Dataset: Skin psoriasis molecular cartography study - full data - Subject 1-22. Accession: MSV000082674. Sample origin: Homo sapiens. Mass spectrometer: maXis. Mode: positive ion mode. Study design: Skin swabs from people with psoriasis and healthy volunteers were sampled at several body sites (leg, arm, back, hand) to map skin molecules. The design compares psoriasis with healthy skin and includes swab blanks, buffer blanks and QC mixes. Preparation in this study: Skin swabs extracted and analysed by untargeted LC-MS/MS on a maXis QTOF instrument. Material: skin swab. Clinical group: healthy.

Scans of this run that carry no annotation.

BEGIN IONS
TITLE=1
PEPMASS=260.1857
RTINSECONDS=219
98.071 149
100.112 225
118.121 121
119.126 114
162.086 180
194.982 101
200.165 230
228.160 400
239.059 134
260.183 999
END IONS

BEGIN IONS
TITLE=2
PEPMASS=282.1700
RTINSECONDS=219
95.084 663
112.080 445
135.077 472
163.154 336
165.086 354
166.054 100
177.135 454
181.089 554
187.112 836
189.126 999
192.189 590
219.153 636
224.132 463
263.172 481
265.140 309
END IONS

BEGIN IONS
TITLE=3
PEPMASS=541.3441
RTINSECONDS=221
121.100 71
133.087 51
163.073 88
177.063 70
177.098 31
177.107 55
181.135 78
220.074 47
230.137 23
233.105 25
252.885 44
254.113 42
261.179 55
282.167 999
283.149 49
283.170 92
284.178 47
289.179 47
298.114 29
339.976 42
375.064 22
377.053 46
388.223 35
408.227 55
413.296 67
414.957 27
473.967 73
539.204 43
539.324 56
END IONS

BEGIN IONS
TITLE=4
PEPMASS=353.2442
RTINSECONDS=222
183.105 504
184.107 368
185.130 346
191.083 338
201.003 165
254.137 751
306.130 173
316.193 383
317.220 608
325.111 361
333.206 338
335.167 278
336.228 391
337.288 338
340.096 331
351.210 999
END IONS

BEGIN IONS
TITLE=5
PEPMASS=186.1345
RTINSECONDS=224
79.016 74
99.066 81
101.043 81
107.052 78
110.107 65
115.060 57
140.999 85
145.105 127
151.111 39
161.094 39
163.115 999
163.940 59
164.116 83
181.120 180
183.128 86
186.131 850
END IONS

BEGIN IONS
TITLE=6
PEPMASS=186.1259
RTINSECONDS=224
96.961 44
100.057 70
107.057 58
117.956 47
121.070 51
127.089 24
141.135 40
145.106 50
146.112 37
163.011 52
163.114 999
164.119 94
181.125 416
182.126 82
END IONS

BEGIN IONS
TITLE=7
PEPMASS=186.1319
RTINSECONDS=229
89.042 21
114.968 37
120.984 37
121.066 42
127.091 34
145.104 239
163.115 695
164.115 173
165.121 41
171.082 43
181.124 111
181.951 29
182.127 38
186.130 999
END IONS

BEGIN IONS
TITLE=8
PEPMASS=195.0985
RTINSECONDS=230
107.045 293
127.038 303
149.834 89
165.075 249
195.095 999
END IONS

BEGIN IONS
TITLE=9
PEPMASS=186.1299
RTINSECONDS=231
108.052 113
119.086 77
131.079 102
145.104 271
163.113 971
164.113 115
170.136 97
181.124 375
182.124 23
186.131 999
END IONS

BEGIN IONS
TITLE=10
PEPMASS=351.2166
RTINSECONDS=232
198.945 695
203.150 999
236.059 767
280.905 304
291.265 536
295.228 724
349.110 680
END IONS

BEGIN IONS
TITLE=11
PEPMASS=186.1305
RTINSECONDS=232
89.043 18
97.047 72
98.044 63
99.061 59
121.070 86
127.088 88
145.103 107
146.126 71
159.009 100
163.116 843
164.115 111
165.112 51
167.143 53
181.045 36
181.126 469
181.861 29
181.948 59
182.127 125
184.131 78
186.129 999
END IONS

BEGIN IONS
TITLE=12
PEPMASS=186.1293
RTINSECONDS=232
145.109 97
149.131 68
163.114 945
164.118 78
177.014 29
181.123 110
182.127 51
186.130 999
END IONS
